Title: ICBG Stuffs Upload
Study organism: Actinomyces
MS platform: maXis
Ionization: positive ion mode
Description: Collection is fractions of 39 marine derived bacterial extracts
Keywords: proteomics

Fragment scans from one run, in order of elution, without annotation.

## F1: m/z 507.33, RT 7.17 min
peak_list <- data.frame(mass = c(95.05, 125.59, 155.06, 165.08, 187.09, 199.09, 235.08, 246.10, 258.37, 262.11, 271.18, 371.16, 381.20, 475.30, 503.80, 505.43, 507.24, 507.33),
  height = c(80, 86, 102, 93, 86, 91, 82, 84, 87, 80, 80, 109, 86, 80, 87, 84, 97, 1000))

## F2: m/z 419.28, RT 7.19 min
peak_list <- data.frame(mass = c(46.28, 74.93, 78.67, 87.84, 105.26, 162.60, 197.28, 232.11, 236.94, 293.14, 294.13, 333.16, 347.18, 394.82, 415.64, 417.24, 419.28, 419.63),
  height = c(75, 69, 78, 67, 75, 72, 67, 64, 74, 115, 85, 142, 78, 64, 80, 75, 1000, 72))

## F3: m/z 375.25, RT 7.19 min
peak_list <- data.frame(mass = c(119.76, 133.11, 141.84, 157.08, 217.07, 243.00, 248.11, 258.67, 289.14, 304.16, 309.39, 320.23, 356.32, 373.15, 375.25, 375.31, 375.42),
  height = c(122, 133, 136, 163, 82, 92, 116, 82, 190, 99, 163, 102, 99, 150, 1000, 119, 24))

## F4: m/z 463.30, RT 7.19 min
peak_list <- data.frame(mass = c(72.37, 156.08, 157.28, 185.08, 195.09, 211.46, 217.06, 269.01, 287.15, 317.26, 320.95, 357.34, 365.14, 379.20, 383.18, 406.48, 419.19, 463.30),
  height = c(87, 110, 133, 114, 94, 85, 96, 92, 98, 80, 80, 80, 140, 89, 103, 85, 117, 1000))

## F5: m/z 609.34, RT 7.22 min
peak_list <- data.frame(mass = c(149.57, 192.92, 207.10, 283.29, 291.15, 292.89, 300.11, 310.99, 320.20, 360.24, 448.30, 494.42, 604.27, 606.41, 606.46, 607.41, 609.34, 609.44),
  height = c(157, 248, 228, 232, 165, 264, 224, 161, 201, 177, 173, 177, 165, 157, 185, 256, 1000, 169))

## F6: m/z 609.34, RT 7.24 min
peak_list <- data.frame(mass = c(90.26, 116.09, 156.67, 177.10, 214.11, 218.73, 223.17, 271.10, 273.03, 305.16, 323.63, 383.17, 414.89, 471.23, 593.86, 606.44, 607.31, 609.35),
  height = c(181, 296, 168, 159, 173, 243, 208, 186, 234, 181, 159, 261, 164, 168, 173, 190, 195, 1000))

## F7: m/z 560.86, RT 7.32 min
peak_list <- data.frame(mass = c(121.03, 143.04, 158.96, 207.13, 218.92, 220.93, 252.16, 307.17, 308.11, 321.20, 348.20, 358.16, 377.88, 459.43, 467.90, 471.37, 499.95, 545.38),
  height = c(513, 539, 513, 461, 590, 500, 513, 474, 667, 487, 603, 1000, 474, 474, 513, 551, 577, 564))

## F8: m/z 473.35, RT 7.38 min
peak_list <- data.frame(mass = c(103.30, 157.00, 171.11, 205.25, 268.77, 310.90, 335.18, 347.22, 353.11, 387.16, 388.34, 419.18, 457.34, 470.24, 470.33, 473.25, 473.35, 473.69),
  height = c(138, 126, 186, 142, 99, 111, 146, 209, 142, 83, 115, 99, 91, 75, 87, 162, 1000, 202))

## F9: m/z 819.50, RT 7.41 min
peak_list <- data.frame(mass = c(96.09, 161.10, 191.07, 260.22, 260.92, 265.01, 283.01, 334.93, 366.91, 538.47, 578.49, 598.38, 615.81, 622.76, 626.76, 732.29, 816.39, 817.44),
  height = c(229, 279, 318, 346, 274, 218, 1000, 201, 246, 291, 201, 235, 218, 246, 235, 235, 201, 279))

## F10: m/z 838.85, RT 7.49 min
peak_list <- data.frame(mass = c(158.98, 226.95, 240.92, 250.97, 288.93, 294.94, 362.44, 362.97, 423.18, 431.92, 540.81, 542.78, 569.20, 596.72, 606.84, 618.01, 729.97, 736.50),
  height = c(200, 1000, 205, 209, 205, 310, 262, 214, 214, 252, 205, 200, 200, 219, 200, 190, 205, 252))

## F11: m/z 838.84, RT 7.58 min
peak_list <- data.frame(mass = c(158.96, 226.95, 228.96, 242.91, 271.78, 287.02, 305.01, 396.20, 403.81, 404.32, 430.92, 442.23, 498.87, 517.24, 533.26, 647.23, 814.52, 839.08),
  height = c(459, 1000, 277, 296, 251, 251, 245, 277, 277, 245, 245, 296, 258, 258, 289, 327, 340, 277))

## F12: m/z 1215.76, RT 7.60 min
peak_list <- data.frame(mass = c(128.89, 166.43, 384.89, 425.87, 507.14, 672.87, 673.78, 674.77, 679.89, 765.91, 857.39, 931.18, 947.71, 986.69, 1011.85, 1091.59, 1160.72, 1215.74),
  height = c(219, 376, 253, 264, 230, 219, 242, 253, 214, 287, 315, 253, 214, 236, 208, 230, 236, 1000))

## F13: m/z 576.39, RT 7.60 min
peak_list <- data.frame(mass = c(173.08, 173.31, 209.08, 233.11, 240.91, 243.02, 250.64, 263.15, 279.08, 324.86, 371.15, 372.17, 432.85, 521.81, 545.82, 570.24, 573.51, 576.38),
  height = c(352, 218, 274, 224, 251, 240, 201, 296, 240, 207, 503, 274, 207, 224, 229, 251, 229, 1000))

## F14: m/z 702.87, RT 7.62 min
peak_list <- data.frame(mass = c(133.03, 135.06, 158.96, 204.11, 226.95, 227.95, 235.12, 253.14, 296.92, 306.21, 357.14, 372.16, 389.30, 400.84, 505.33, 545.01, 699.45, 700.95),
  height = c(301, 322, 315, 384, 1000, 260, 260, 267, 315, 281, 260, 356, 253, 301, 274, 308, 336, 404))

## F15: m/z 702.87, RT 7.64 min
peak_list <- data.frame(mass = c(158.96, 162.94, 184.07, 184.74, 226.95, 263.11, 310.18, 362.93, 408.16, 417.37, 485.36, 507.31, 561.46, 636.39, 640.58, 685.21, 686.52, 700.48),
  height = c(533, 244, 217, 244, 1000, 211, 217, 200, 261, 200, 261, 244, 239, 228, 206, 228, 217, 200))

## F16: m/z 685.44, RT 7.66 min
peak_list <- data.frame(mass = c(184.90, 267.09, 298.92, 309.20, 327.22, 333.28, 421.20, 460.85, 461.13, 484.87, 637.38, 649.84, 683.15, 683.46, 685.35, 685.43, 685.51, 685.58),
  height = c(214, 245, 240, 240, 214, 245, 224, 214, 234, 219, 229, 219, 240, 271, 281, 1000, 344, 245))

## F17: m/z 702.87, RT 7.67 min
peak_list <- data.frame(mass = c(158.96, 161.03, 226.95, 227.95, 235.14, 277.13, 280.15, 294.95, 307.18, 427.35, 468.85, 573.05, 643.52, 682.12, 699.96, 700.45, 701.24, 703.13),
  height = c(533, 305, 1000, 213, 249, 218, 294, 244, 234, 218, 218, 264, 289, 218, 234, 513, 244, 249))

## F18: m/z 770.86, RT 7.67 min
peak_list <- data.frame(mass = c(87.97, 100.84, 103.93, 128.95, 158.96, 193.09, 220.07, 226.95, 253.53, 294.93, 298.86, 371.16, 436.79, 505.78, 582.69, 627.05, 665.72, 770.61),
  height = c(242, 290, 232, 263, 705, 242, 226, 1000, 258, 258, 263, 232, 337, 242, 242, 268, 226, 295))

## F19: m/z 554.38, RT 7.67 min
peak_list <- data.frame(mass = c(97.49, 137.06, 146.51, 158.96, 162.94, 222.91, 233.11, 311.30, 373.16, 437.18, 543.91, 550.62, 551.35, 551.41, 551.71, 552.70, 554.37, 554.56),
  height = c(355, 518, 378, 326, 282, 615, 296, 311, 319, 333, 355, 267, 333, 282, 422, 274, 1000, 385))

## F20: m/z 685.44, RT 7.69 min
peak_list <- data.frame(mass = c(178.11, 193.03, 219.06, 226.95, 303.25, 346.28, 350.20, 363.82, 372.18, 384.84, 476.40, 521.81, 652.46, 654.37, 666.23, 683.12, 685.42, 685.43),
  height = c(447, 408, 427, 398, 408, 388, 476, 398, 466, 524, 495, 388, 573, 466, 437, 495, 1000, 883))

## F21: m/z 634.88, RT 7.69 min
peak_list <- data.frame(mass = c(80.83, 129.16, 158.96, 175.08, 211.09, 226.95, 334.28, 335.29, 357.90, 366.89, 396.27, 406.23, 486.30, 540.43, 562.75, 612.39, 617.16, 624.81),
  height = c(208, 227, 644, 227, 287, 1000, 218, 227, 324, 218, 255, 218, 213, 236, 222, 236, 301, 236))

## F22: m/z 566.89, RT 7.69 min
peak_list <- data.frame(mass = c(105.84, 141.08, 160.97, 226.95, 227.95, 229.08, 230.93, 277.14, 277.16, 298.93, 301.06, 310.33, 324.85, 363.29, 532.36, 542.69, 565.32, 566.63),
  height = c(216, 211, 246, 1000, 251, 211, 479, 292, 216, 292, 222, 228, 287, 222, 257, 211, 374, 228))

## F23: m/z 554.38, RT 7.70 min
peak_list <- data.frame(mass = c(92.05, 95.01, 129.09, 140.15, 173.01, 174.36, 207.04, 287.24, 293.19, 331.26, 427.32, 436.22, 450.73, 517.30, 545.37, 552.35, 554.37, 554.53),
  height = c(172, 181, 196, 216, 221, 191, 240, 274, 235, 265, 216, 240, 265, 235, 196, 191, 1000, 181))

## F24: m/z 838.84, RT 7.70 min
peak_list <- data.frame(mass = c(158.96, 160.97, 171.63, 173.08, 221.64, 226.95, 226.98, 227.96, 272.17, 286.99, 294.93, 362.93, 371.17, 417.06, 430.90, 498.92, 592.76, 773.47),
  height = c(714, 486, 428, 467, 543, 647, 524, 400, 524, 1000, 409, 952, 409, 390, 743, 409, 428, 438))

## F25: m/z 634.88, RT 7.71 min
peak_list <- data.frame(mass = c(79.06, 106.50, 137.06, 158.97, 159.57, 161.03, 184.89, 226.95, 226.98, 227.95, 236.08, 267.10, 293.13, 367.21, 377.21, 433.29, 585.43, 598.41),
  height = c(370, 319, 326, 1000, 304, 391, 326, 841, 486, 297, 355, 384, 370, 319, 290, 341, 297, 377))

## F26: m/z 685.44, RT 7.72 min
peak_list <- data.frame(mass = c(149.04, 158.03, 191.18, 218.12, 228.16, 363.05, 378.27, 382.83, 385.60, 396.40, 517.34, 630.78, 649.40, 664.11, 664.79, 670.92, 685.32, 685.43),
  height = c(249, 215, 210, 210, 244, 224, 229, 224, 239, 219, 219, 224, 224, 229, 234, 244, 234, 1000))

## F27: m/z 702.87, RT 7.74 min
peak_list <- data.frame(mass = c(98.68, 136.66, 158.96, 161.97, 218.10, 220.63, 226.95, 227.95, 228.96, 362.95, 371.16, 391.32, 425.23, 515.29, 645.05, 699.97, 701.12, 702.47),
  height = c(329, 277, 600, 284, 271, 323, 1000, 303, 297, 342, 284, 297, 297, 290, 329, 297, 303, 413))

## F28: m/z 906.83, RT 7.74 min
peak_list <- data.frame(mass = c(158.96, 164.04, 195.07, 226.95, 243.14, 275.11, 286.98, 298.01, 362.92, 617.42, 619.75, 647.78, 648.37, 669.55, 681.61, 717.56, 873.66, 882.25),
  height = c(1000, 293, 362, 770, 230, 241, 247, 287, 368, 230, 230, 316, 224, 264, 230, 270, 224, 218))

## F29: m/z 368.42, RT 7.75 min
peak_list <- data.frame(mass = c(90.05, 142.16, 184.88, 187.43, 197.08, 219.85, 240.20, 263.89, 306.17, 350.37, 368.42, 368.77),
  height = c(205, 182, 173, 127, 186, 105, 168, 159, 114, 164, 1000, 214))

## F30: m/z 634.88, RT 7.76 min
peak_list <- data.frame(mass = c(47.93, 77.09, 119.46, 128.96, 129.56, 149.32, 158.96, 177.06, 226.95, 250.97, 277.17, 451.28, 462.33, 503.27, 602.35, 633.28, 634.74, 635.18),
  height = c(247, 235, 271, 343, 271, 235, 958, 247, 1000, 259, 319, 283, 253, 374, 259, 277, 253, 301))

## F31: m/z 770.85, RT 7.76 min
peak_list <- data.frame(mass = c(65.68, 155.11, 158.97, 170.05, 226.95, 228.96, 230.93, 278.14, 298.92, 308.23, 430.92, 591.44, 682.57, 708.53, 738.47, 750.49, 767.63, 768.63),
  height = c(233, 233, 577, 212, 1000, 275, 243, 238, 212, 296, 296, 233, 270, 217, 217, 249, 217, 302))

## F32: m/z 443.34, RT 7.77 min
peak_list <- data.frame(mass = c(64.81, 123.11, 136.93, 169.10, 213.65, 264.04, 276.12, 279.32, 331.23, 341.18, 363.24, 373.14, 374.14, 390.99, 420.22, 443.21, 443.33, 443.39),
  height = c(328, 284, 254, 187, 269, 261, 306, 194, 433, 381, 239, 313, 284, 299, 254, 216, 1000, 343))

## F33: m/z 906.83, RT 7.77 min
peak_list <- data.frame(mass = c(48.20, 158.97, 162.30, 226.95, 250.28, 286.98, 287.03, 362.92, 374.27, 386.92, 430.92, 431.91, 464.94, 549.81, 584.29, 588.30, 722.53, 831.78),
  height = c(238, 320, 291, 1000, 256, 256, 279, 244, 238, 227, 448, 378, 279, 326, 244, 273, 302, 238))

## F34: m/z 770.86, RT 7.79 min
peak_list <- data.frame(mass = c(46.47, 149.15, 158.96, 161.02, 225.14, 226.95, 227.95, 291.23, 307.21, 359.02, 362.92, 362.96, 401.05, 585.56, 698.68, 709.46, 745.17, 756.60),
  height = c(136, 156, 380, 166, 143, 1000, 162, 153, 143, 140, 156, 146, 153, 136, 140, 146, 133, 149))

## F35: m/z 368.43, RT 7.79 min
peak_list <- data.frame(mass = c(53.40, 66.31, 104.06, 107.09, 121.07, 245.41, 253.13, 269.31, 292.30, 301.23, 324.33, 368.42),
  height = c(148, 125, 181, 218, 231, 130, 204, 167, 194, 130, 194, 1000))

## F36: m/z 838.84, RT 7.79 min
peak_list <- data.frame(mass = c(75.37, 92.62, 144.45, 149.44, 158.96, 165.81, 200.15, 226.85, 226.95, 268.97, 281.05, 286.99, 330.95, 333.21, 362.92, 378.89, 593.81, 664.77),
  height = c(128, 149, 140, 149, 200, 128, 170, 134, 1000, 119, 125, 290, 134, 137, 251, 137, 116, 161))

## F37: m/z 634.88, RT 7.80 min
peak_list <- data.frame(mass = c(90.40, 91.59, 135.11, 158.96, 186.44, 193.09, 205.15, 212.99, 226.95, 230.93, 243.14, 249.11, 365.88, 430.91, 474.80, 515.25, 598.90, 633.18),
  height = c(322, 250, 268, 1000, 298, 268, 244, 232, 482, 256, 250, 262, 298, 250, 244, 232, 232, 292))

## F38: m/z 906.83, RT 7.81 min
peak_list <- data.frame(mass = c(66.41, 118.88, 135.00, 139.07, 158.96, 168.99, 226.95, 278.14, 347.33, 362.91, 371.16, 383.98, 430.85, 430.91, 614.71, 683.30, 744.67, 841.61),
  height = c(202, 198, 206, 194, 323, 202, 1000, 194, 250, 202, 254, 355, 202, 363, 206, 185, 185, 194))

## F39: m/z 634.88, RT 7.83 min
peak_list <- data.frame(mass = c(65.59, 152.02, 158.96, 226.95, 226.98, 378.29, 393.08, 454.82, 475.96, 525.20, 581.23, 581.30, 582.33, 584.12, 599.39, 624.77, 632.88, 634.91),
  height = c(263, 274, 1000, 800, 263, 286, 651, 292, 337, 274, 371, 274, 269, 383, 428, 280, 326, 411))

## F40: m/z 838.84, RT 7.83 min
peak_list <- data.frame(mass = c(68.42, 111.11, 149.14, 173.08, 203.07, 226.95, 228.96, 287.99, 362.93, 366.96, 403.29, 455.30, 531.78, 563.24, 652.92, 808.03, 809.72, 837.01),
  height = c(195, 218, 169, 192, 165, 1000, 184, 173, 274, 180, 188, 169, 169, 199, 180, 180, 188, 169))

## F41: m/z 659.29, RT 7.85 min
peak_list <- data.frame(mass = c(46.37, 121.10, 182.90, 191.99, 227.12, 338.04, 366.01, 391.16, 452.82, 502.75, 531.27, 557.90, 599.29, 604.99, 625.93, 642.42, 659.29, 659.54),
  height = c(25, 27, 27, 25, 25, 25, 26, 105, 26, 30, 26, 26, 26, 27, 29, 33, 1000, 52))

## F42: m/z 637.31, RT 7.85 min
peak_list <- data.frame(mass = c(119.08, 133.10, 141.07, 147.12, 158.97, 163.02, 226.95, 283.11, 307.01, 337.02, 338.03, 393.08, 469.11, 525.18, 581.24, 582.24, 583.25, 637.30),
  height = c(112, 106, 90, 312, 124, 154, 219, 151, 114, 959, 117, 781, 205, 590, 1000, 574, 151, 123))

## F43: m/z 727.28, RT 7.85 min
peak_list <- data.frame(mass = c(375.23, 391.16, 392.17, 415.20, 415.91, 452.88, 519.03, 659.29, 660.28, 661.29, 677.29, 685.22, 685.43, 685.49, 686.43, 686.47, 706.79, 712.96),
  height = c(61, 75, 61, 62, 64, 58, 59, 1000, 448, 154, 107, 59, 232, 78, 107, 65, 78, 60))

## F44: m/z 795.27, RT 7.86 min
peak_list <- data.frame(mass = c(72.69, 158.96, 205.04, 247.73, 295.06, 338.16, 407.29, 458.10, 529.71, 566.86, 606.77, 621.35, 659.28, 660.29, 660.43, 661.30, 727.26, 793.54),
  height = c(124, 116, 114, 103, 107, 118, 98, 98, 98, 103, 111, 111, 1000, 437, 122, 129, 162, 107))

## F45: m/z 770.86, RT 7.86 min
peak_list <- data.frame(mass = c(109.11, 135.34, 147.62, 151.08, 209.09, 217.12, 226.95, 228.14, 294.94, 334.18, 371.16, 430.91, 447.32, 501.36, 659.29, 660.30, 661.32, 768.47),
  height = c(270, 339, 265, 243, 265, 296, 1000, 265, 392, 254, 249, 625, 270, 275, 815, 281, 249, 296))

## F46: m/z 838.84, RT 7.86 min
peak_list <- data.frame(mass = c(102.74, 201.11, 226.95, 237.79, 278.18, 287.00, 294.94, 327.20, 362.92, 364.90, 393.21, 430.92, 435.79, 659.29, 660.29, 719.74, 744.08, 837.16),
  height = c(286, 286, 1000, 276, 308, 692, 297, 281, 465, 281, 303, 422, 341, 530, 319, 265, 297, 270))

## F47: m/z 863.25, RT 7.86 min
peak_list <- data.frame(mass = c(61.22, 80.04, 130.72, 133.08, 158.96, 219.36, 226.95, 282.28, 362.89, 387.16, 651.39, 659.28, 660.29, 661.30, 677.30, 727.33, 791.68, 859.72),
  height = c(253, 247, 283, 295, 1000, 319, 747, 271, 319, 271, 331, 837, 693, 295, 259, 259, 301, 259))

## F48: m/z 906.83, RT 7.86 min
peak_list <- data.frame(mass = c(135.01, 142.95, 183.72, 200.95, 226.95, 248.14, 270.97, 286.99, 300.08, 308.97, 345.22, 362.93, 490.31, 504.78, 564.70, 659.28, 698.78, 864.56),
  height = c(434, 403, 341, 380, 1000, 434, 481, 349, 403, 333, 395, 473, 364, 411, 372, 496, 481, 357))

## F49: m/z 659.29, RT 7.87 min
peak_list <- data.frame(mass = c(151.20, 199.09, 292.58, 305.17, 346.15, 346.83, 383.14, 391.17, 439.21, 513.33, 519.25, 580.96, 610.40, 632.41, 635.39, 659.29, 659.43, 659.64),
  height = c(40, 40, 35, 35, 38, 35, 39, 52, 41, 35, 39, 39, 35, 35, 42, 1000, 48, 35))

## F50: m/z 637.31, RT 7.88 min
peak_list <- data.frame(mass = c(147.11, 151.02, 158.96, 169.07, 226.95, 239.05, 336.91, 337.02, 338.04, 393.08, 395.09, 469.12, 525.18, 581.24, 581.33, 582.24, 583.24, 637.30),
  height = c(298, 115, 134, 118, 286, 278, 113, 702, 269, 594, 130, 129, 629, 1000, 125, 562, 156, 178))

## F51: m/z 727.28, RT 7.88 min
peak_list <- data.frame(mass = c(163.11, 173.49, 226.95, 227.94, 252.88, 317.20, 398.94, 402.83, 512.81, 557.38, 659.28, 660.29, 685.44, 685.51, 686.43, 724.58, 725.32, 725.43),
  height = c(72, 82, 134, 96, 85, 108, 74, 72, 88, 88, 1000, 343, 217, 147, 381, 74, 90, 72))

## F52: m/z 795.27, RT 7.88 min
peak_list <- data.frame(mass = c(135.00, 226.94, 230.92, 366.14, 377.19, 389.84, 444.33, 480.83, 567.73, 611.38, 657.24, 659.28, 660.29, 661.30, 662.26, 681.64, 727.27, 795.00),
  height = c(152, 166, 149, 159, 152, 170, 170, 152, 180, 159, 159, 1000, 474, 277, 149, 156, 183, 152))

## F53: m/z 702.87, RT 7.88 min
peak_list <- data.frame(mass = c(95.10, 140.36, 158.97, 182.02, 226.95, 227.96, 242.93, 247.12, 554.55, 567.45, 640.59, 659.28, 659.56, 660.29, 661.29, 662.30, 667.71, 703.11),
  height = c(63, 69, 122, 69, 358, 97, 72, 64, 67, 60, 64, 1000, 77, 567, 197, 82, 72, 64))

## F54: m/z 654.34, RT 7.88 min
peak_list <- data.frame(mass = c(71.32, 107.08, 135.00, 135.12, 151.01, 158.97, 263.12, 337.04, 393.07, 393.10, 515.30, 525.17, 546.41, 581.24, 581.32, 597.56, 637.31, 638.34),
  height = c(474, 474, 463, 537, 547, 505, 474, 505, 495, 495, 537, 1000, 495, 558, 484, 474, 484, 842))

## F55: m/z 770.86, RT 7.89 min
peak_list <- data.frame(mass = c(148.84, 158.97, 185.62, 191.42, 195.07, 226.95, 362.93, 388.84, 517.29, 589.59, 659.29, 712.46, 726.16, 734.48, 735.97, 739.48, 758.25, 768.77),
  height = c(202, 498, 220, 206, 202, 1000, 265, 211, 224, 206, 305, 215, 224, 265, 215, 229, 211, 211))

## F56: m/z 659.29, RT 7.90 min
peak_list <- data.frame(mass = c(158.96, 184.88, 205.08, 245.16, 287.05, 303.14, 319.83, 366.90, 383.16, 446.30, 495.27, 499.41, 551.38, 593.45, 655.35, 657.57, 659.29, 659.47),
  height = c(354, 354, 312, 403, 306, 347, 347, 382, 333, 375, 507, 306, 479, 410, 354, 347, 1000, 354))

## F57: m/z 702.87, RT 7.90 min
peak_list <- data.frame(mass = c(90.98, 135.00, 154.05, 158.96, 159.97, 186.93, 226.95, 227.94, 263.13, 303.21, 357.15, 405.36, 602.77, 659.29, 660.29, 661.28, 681.12, 700.95),
  height = c(236, 192, 181, 376, 188, 203, 1000, 177, 177, 173, 188, 181, 181, 299, 343, 184, 221, 225))

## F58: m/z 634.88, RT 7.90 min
peak_list <- data.frame(mass = c(59.11, 105.07, 147.12, 158.96, 202.93, 219.09, 222.62, 226.95, 305.19, 337.03, 342.05, 393.08, 470.13, 525.18, 567.53, 581.24, 582.25, 615.42),
  height = c(333, 296, 271, 488, 309, 265, 278, 1000, 302, 549, 290, 481, 271, 302, 340, 753, 333, 340))

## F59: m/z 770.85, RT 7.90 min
peak_list <- data.frame(mass = c(62.34, 69.96, 135.01, 150.31, 158.96, 226.95, 227.96, 314.88, 334.21, 406.89, 539.35, 546.69, 549.34, 590.26, 659.30, 675.59, 736.48, 738.48),
  height = c(206, 206, 223, 206, 429, 1000, 198, 223, 215, 194, 206, 190, 235, 186, 239, 198, 190, 235))

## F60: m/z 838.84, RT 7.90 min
peak_list <- data.frame(mass = c(51.87, 90.97, 157.44, 158.88, 158.97, 223.11, 226.08, 226.95, 228.96, 286.98, 287.01, 354.46, 362.92, 363.95, 549.19, 607.77, 683.56, 772.01),
  height = c(207, 165, 195, 214, 421, 173, 180, 1000, 211, 226, 173, 222, 297, 180, 180, 177, 188, 169))

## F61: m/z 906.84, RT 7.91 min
peak_list <- data.frame(mass = c(105.77, 158.97, 220.94, 226.54, 226.95, 249.12, 283.27, 284.11, 286.98, 324.13, 362.92, 379.30, 430.92, 604.74, 707.64, 745.47, 903.60, 904.10),
  height = c(273, 522, 293, 234, 1000, 224, 229, 239, 234, 234, 478, 210, 576, 229, 224, 239, 224, 327))

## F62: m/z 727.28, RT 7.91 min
peak_list <- data.frame(mass = c(89.23, 98.87, 135.00, 158.96, 237.11, 375.16, 423.25, 537.52, 660.28, 685.43, 686.30, 686.44, 687.45, 706.80, 724.54, 725.62, 727.48, 727.66),
  height = c(251, 263, 257, 320, 297, 251, 263, 332, 349, 1000, 274, 571, 337, 326, 280, 446, 257, 360))

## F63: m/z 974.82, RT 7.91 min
peak_list <- data.frame(mass = c(90.98, 111.50, 158.97, 226.95, 237.12, 289.86, 298.91, 329.20, 362.93, 430.91, 435.24, 457.33, 500.99, 521.33, 647.86, 711.16, 717.27, 760.78),
  height = c(184, 175, 269, 1000, 233, 188, 179, 224, 453, 453, 242, 184, 215, 224, 188, 220, 179, 197))

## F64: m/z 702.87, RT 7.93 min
peak_list <- data.frame(mass = c(56.30, 135.00, 136.09, 153.16, 158.97, 205.81, 217.12, 226.95, 227.96, 341.23, 379.26, 403.29, 427.27, 448.17, 453.08, 659.27, 670.45, 677.44),
  height = c(211, 189, 206, 202, 557, 228, 193, 1000, 197, 193, 206, 206, 197, 215, 259, 281, 193, 202))

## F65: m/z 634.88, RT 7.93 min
peak_list <- data.frame(mass = c(73.74, 104.66, 139.33, 158.96, 173.97, 226.95, 226.99, 230.93, 249.19, 277.14, 303.14, 379.15, 383.24, 458.88, 478.44, 559.33, 598.45, 598.88),
  height = c(216, 261, 184, 784, 229, 1000, 180, 192, 204, 176, 200, 176, 180, 180, 200, 184, 180, 212))

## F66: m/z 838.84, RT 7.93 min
peak_list <- data.frame(mass = c(148.26, 158.96, 172.68, 173.08, 226.95, 265.97, 267.76, 284.85, 292.90, 294.94, 329.23, 362.93, 363.00, 378.46, 486.35, 530.82, 564.78, 839.21),
  height = c(186, 203, 172, 151, 1000, 172, 179, 165, 182, 193, 158, 228, 211, 175, 151, 154, 182, 168))

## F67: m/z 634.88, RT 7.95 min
peak_list <- data.frame(mass = c(135.00, 158.96, 165.62, 183.08, 185.01, 191.14, 199.09, 208.11, 226.95, 227.96, 230.93, 262.27, 263.02, 292.51, 375.27, 497.34, 607.41, 615.42),
  height = c(284, 942, 329, 297, 277, 303, 316, 329, 1000, 342, 310, 297, 290, 394, 277, 335, 342, 271))

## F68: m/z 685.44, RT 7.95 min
peak_list <- data.frame(mass = c(93.05, 182.09, 226.95, 285.15, 352.88, 370.88, 377.24, 404.92, 454.27, 465.30, 599.96, 602.76, 604.30, 662.12, 683.47, 683.64, 685.43, 685.50),
  height = c(178, 167, 156, 185, 159, 159, 207, 178, 170, 174, 167, 159, 185, 170, 170, 159, 1000, 219))

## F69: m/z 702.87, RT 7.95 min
peak_list <- data.frame(mass = c(45.19, 48.12, 100.82, 149.99, 155.11, 158.96, 160.97, 225.11, 226.95, 227.96, 267.14, 335.19, 372.52, 488.82, 641.62, 659.29, 661.41, 697.49),
  height = c(167, 167, 213, 167, 160, 507, 197, 187, 1000, 310, 173, 160, 180, 180, 183, 267, 160, 183))

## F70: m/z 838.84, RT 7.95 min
peak_list <- data.frame(mass = c(90.98, 158.97, 160.56, 169.06, 183.47, 226.95, 256.01, 268.98, 287.02, 294.93, 301.77, 329.22, 353.27, 362.93, 430.92, 464.29, 558.78, 823.77),
  height = c(171, 361, 179, 196, 193, 1000, 182, 164, 164, 179, 218, 171, 243, 393, 179, 161, 204, 168))

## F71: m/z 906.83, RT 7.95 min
peak_list <- data.frame(mass = c(121.60, 158.96, 226.77, 226.95, 227.95, 233.35, 286.98, 296.99, 362.93, 383.29, 430.91, 498.90, 625.29, 630.83, 695.78, 740.81, 873.52, 873.60),
  height = c(234, 655, 181, 1000, 199, 230, 310, 181, 389, 212, 412, 243, 186, 195, 195, 230, 283, 190))

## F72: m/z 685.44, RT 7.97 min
peak_list <- data.frame(mass = c(73.93, 170.13, 182.04, 195.14, 288.50, 302.15, 443.30, 483.32, 586.39, 589.36, 643.29, 644.30, 645.12, 648.08, 667.78, 683.43, 685.43, 685.62),
  height = c(172, 166, 169, 166, 172, 166, 172, 158, 169, 180, 398, 246, 183, 176, 201, 190, 1000, 317))

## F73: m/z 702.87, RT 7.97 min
peak_list <- data.frame(mass = c(156.02, 158.60, 158.96, 158.99, 159.97, 163.03, 177.09, 178.10, 179.07, 196.99, 226.95, 227.96, 294.03, 415.21, 581.29, 613.88, 684.99, 700.95),
  height = c(153, 153, 501, 225, 147, 156, 179, 150, 208, 150, 1000, 192, 147, 156, 156, 182, 179, 150))

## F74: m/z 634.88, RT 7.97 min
peak_list <- data.frame(mass = c(90.98, 94.84, 151.04, 158.96, 166.94, 207.09, 226.95, 299.90, 323.14, 338.02, 340.36, 346.32, 416.31, 474.36, 501.50, 582.35, 605.67, 616.03),
  height = c(391, 227, 218, 914, 241, 214, 1000, 214, 205, 232, 209, 200, 209, 200, 200, 227, 205, 232))
